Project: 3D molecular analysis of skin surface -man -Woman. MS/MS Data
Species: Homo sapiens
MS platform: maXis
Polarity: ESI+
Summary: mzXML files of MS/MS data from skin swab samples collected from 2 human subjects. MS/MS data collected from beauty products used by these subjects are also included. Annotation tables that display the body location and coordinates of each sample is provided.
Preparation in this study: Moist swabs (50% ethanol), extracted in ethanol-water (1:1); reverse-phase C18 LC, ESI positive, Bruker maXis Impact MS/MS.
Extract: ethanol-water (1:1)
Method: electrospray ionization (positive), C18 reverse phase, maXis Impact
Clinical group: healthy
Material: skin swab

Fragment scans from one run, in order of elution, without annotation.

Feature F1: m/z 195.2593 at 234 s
133.0843[100] / 185.0825[63] / 132.9948[48] / 175.9869[39] / 151.1102[33] / 129.0712[32]

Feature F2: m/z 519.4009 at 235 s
221.1358[100] / 265.1615[94] / 199.1261[68] / 177.1105[58] / 133.0851[45] / 287.1725[43] / 441.2764[42] / 459.2765[39] / 323.8575[31] / 353.2110[31] / 503.2991[31] / 496.5973[30] / 388.2387[30] / 144.0751[29]

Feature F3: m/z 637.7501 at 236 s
544.3030[100] / 123.0431[94] / 302.8470[92] / 425.1065[89] / 474.0971[89] / 636.2017[89] / 575.3292[87] / 301.0390[85] / 328.2149[79] / 457.1326[77] / 146.0855[75] / 210.0606[75] / 314.1540[72] / 627.8748[72]

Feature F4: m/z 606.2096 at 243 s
221.1346[100] / 265.1650[64] / 419.2408[47] / 243.1499[44] / 397.2410[42] / 600.0302[34] / 199.1239[33] / 102.0709[30] / 177.1137[29] / 308.1811[28] / 603.3046[28] / 147.0778[28] / 294.8545[28] / 122.0807[27]

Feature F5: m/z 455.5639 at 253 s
453.2074[100] / 146.0926[27] / 278.2070[26] / 214.1021[25] / 124.0802[25] / 167.9752[24] / 177.1191[22] / 310.0418[21] / 133.0888[21] / 135.1068[21] / 186.0308[20] / 166.0880[19] / 271.1251[18] / 437.2471[18]

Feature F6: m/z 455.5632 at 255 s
453.2136[100] / 408.4877[43] / 111.0796[40] / 259.0540[39] / 115.0554[39] / 453.2849[39] / 164.1045[37] / 133.0843[36] / 102.0638[35] / 423.2260[33] / 268.0678[32] / 435.2280[32] / 399.2284[31] / 300.1665[30]

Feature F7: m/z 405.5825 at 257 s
387.2365[100] / 245.1345[27] / 370.2250[25] / 217.1440[20] / 133.0843[18] / 133.0614[17] / 233.0800[16] / 111.0859[16] / 199.0981[15] / 141.0679[14] / 369.2207[13] / 115.8751[13] / 246.1389[13] / 360.1997[13]

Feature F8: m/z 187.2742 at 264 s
145.1012[100] / 163.1323[82] / 144.9910[70] / 145.9315[70] / 113.9599[67] / 185.1066[63] / 127.0876[62] / 174.9116[53] / 178.8405[35] / 117.9335[33]

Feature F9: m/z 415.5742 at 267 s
397.2217[100] / 179.1043[72] / 202.0141[61] / 210.1127[61] / 227.1249[61] / 165.0719[60] / 368.1381[60] / 395.2042[60] / 125.0951[59] / 210.1560[59] / 279.1472[59] / 385.1366[59] / 307.1101[57] / 413.3231[57]

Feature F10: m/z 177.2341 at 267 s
148.0736[100] / 129.1142[73] / 158.1124[73] / 148.0446[70] / 91.0205[61] / 108.0830[60] / 153.1419[54] / 127.9617[50] / 158.0002[50] / 131.0200[11]

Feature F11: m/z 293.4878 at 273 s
160.1316[100] / 273.2194[100] / 158.1203[97] / 291.1091[95] / 140.1103[84] / 184.0286[84] / 217.1581[81] / 274.2167[81] / 142.1223[74] / 225.1129[73] / 209.1162[66] / 158.8516[65] / 191.1068[65] / 191.1425[61]

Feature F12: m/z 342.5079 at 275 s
249.1834[100] / 250.1802[78] / 324.2165[74] / 228.1225[51] / 269.1874[50] / 175.1452[46] / 267.1961[46] / 268.1895[45] / 200.1213[35] / 121.1024[34] / 165.0234[33] / 193.1566[33] / 223.0402[33] / 304.1678[33]

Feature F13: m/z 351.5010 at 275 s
111.9494[100] / 90.9123[93] / 333.2079[87] / 348.0295[85] / 302.0688[81] / 123.1006[80] / 349.2070[80] / 169.0860[78] / 193.0451[78] / 315.1879[74] / 309.1252[72] / 107.9073[67] / 168.0734[63] / 252.0008[59]

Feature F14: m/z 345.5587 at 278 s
226.2154[100] / 227.2156[29] / 327.2572[22] / 95.0847[22] / 259.3039[21] / 109.1030[21] / 135.0076[21] / 296.1270[20] / 286.1037[20] / 284.9708[17] / 283.1970[17] / 297.6729[17] / 229.1213[15] / 309.2090[15]

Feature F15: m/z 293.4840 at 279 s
160.1308[100] / 291.2223[66] / 187.8017[55] / 227.0662[52] / 250.0937[52] / 259.1630[52] / 259.2046[51] / 273.2062[48] / 177.0865[47] / 252.7592[44] / 195.1237[42] / 291.1599[42] / 252.1681[40] / 93.8704[36]

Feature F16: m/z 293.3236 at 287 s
156.9961[100] / 160.1340[76] / 251.0383[34] / 103.0934[25] / 273.2262[24] / 291.2006[24] / 213.2008[23] / 158.9669[22] / 94.0439[21] / 109.0260[21] / 199.1402[21] / 275.1992[21] / 155.9786[20] / 159.9592[20]

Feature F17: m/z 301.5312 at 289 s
240.2341[100] / 299.1821[87] / 240.0041[59] / 263.0366[56] / 218.1031[53] / 83.0658[49] / 202.9852[49] / 245.0805[49] / 204.0182[46] / 137.0611[43] / 281.1318[43] / 137.0052[42] / 154.0912[42] / 114.9626[41]

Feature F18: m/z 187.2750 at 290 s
116.0359[100] / 156.0633[90] / 171.0058[83] / 145.9319[75] / 75.0555[68] / 128.9832[68] / 145.1057[68] / 141.0964[64] / 163.9341[63] / 116.9334[56]

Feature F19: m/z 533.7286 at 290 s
531.2618[100] / 326.9481[85] / 393.2205[85] / 152.0632[81] / 392.1612[81] / 133.0914[77] / 331.2247[74] / 528.7245[71] / 421.2072[69] / 335.1794[67] / 420.2442[67] / 478.2917[66] / 531.0142[66] / 314.8637[64]

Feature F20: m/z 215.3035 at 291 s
105.0563[100] / 194.9792[49] / 144.0680[46] / 148.9634[46] / 193.1197[46] / 150.0678[45] / 85.8907[43] / 174.9566[40] / 195.9834[40] / 182.0718[39] / 98.0602[38] / 157.0714[38] / 126.1386[37] / 150.0971[37]

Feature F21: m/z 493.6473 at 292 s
144.1110[100] / 443.1916[97] / 122.0676[95] / 327.0414[93] / 479.5408[93] / 182.0503[84] / 186.9086[74] / 296.1167[74] / 422.2242[74] / 144.0561[72] / 406.1351[72] / 394.1964[67] / 209.0443[66] / 368.1267[66]

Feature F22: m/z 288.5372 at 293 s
270.2875[100] / 273.2260[96] / 271.2434[93] / 221.0510[91] / 216.1127[87] / 217.7800[79] / 106.0882[73] / 189.0579[70] / 244.2792[70] / 285.9725[66] / 250.1472[64] / 140.1150[48] / 109.9024[23]

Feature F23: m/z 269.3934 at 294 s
223.1278[100] / 90.9978[47] / 224.1588[42] / 222.9749[41] / 123.1205[37] / 97.1071[36] / 177.1317[35] / 251.1489[35] / 224.1320[34] / 132.0514[33] / 197.9210[31] / 201.0117[31] / 90.1137[31] / 182.1954[29]

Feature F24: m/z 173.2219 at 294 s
158.1204[100] / 111.0126[94] / 155.1054[88] / 170.8731[88] / 147.0684[68] / 158.0979[68] / 130.0065[66] / 114.0940[64] / 155.0311[62] / 133.0753[60] / 121.0412[56]

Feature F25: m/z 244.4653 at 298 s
183.1307[100] / 142.0785[83] / 206.1285[76] / 134.1005[74] / 162.9951[63] / 215.0958[61] / 212.8231[13]

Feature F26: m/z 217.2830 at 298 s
104.1361[100] / 177.0016[88] / 178.1787[82] / 215.2505[73] / 174.9957[33]

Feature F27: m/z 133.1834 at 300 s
118.0495[100] / 113.9642[81] / 76.1069[74] / 129.0146[58] / 112.1409[33]

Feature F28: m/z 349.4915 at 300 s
347.1797[100] / 309.0653[54] / 174.9879[53] / 218.1677[52] / 139.0430[50] / 329.2248[47] / 307.2566[45] / 98.9723[41] / 250.9120[40] / 307.1412[36] / 234.0436[32] / 199.1485[28] / 266.1364[22] / 347.6692[12]

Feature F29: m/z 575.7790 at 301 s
557.2968[100] / 171.1018[76] / 117.0968[73] / 491.1326[71] / 309.0654[64] / 456.7754[60] / 115.0755[55] / 330.8513[55] / 387.1887[49] / 450.9351[49] / 573.3575[49] / 216.9439[48] / 125.0994[47] / 553.6629[47]

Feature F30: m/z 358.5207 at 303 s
342.1992[100] / 314.1787[42] / 313.1288[40] / 207.1071[38] / 294.1343[38] / 237.1401[37] / 247.0824[37] / 171.0628[36] / 221.1101[35] / 254.2510[34] / 342.2783[34] / 222.1259[33] / 173.0748[32] / 213.9014[32]
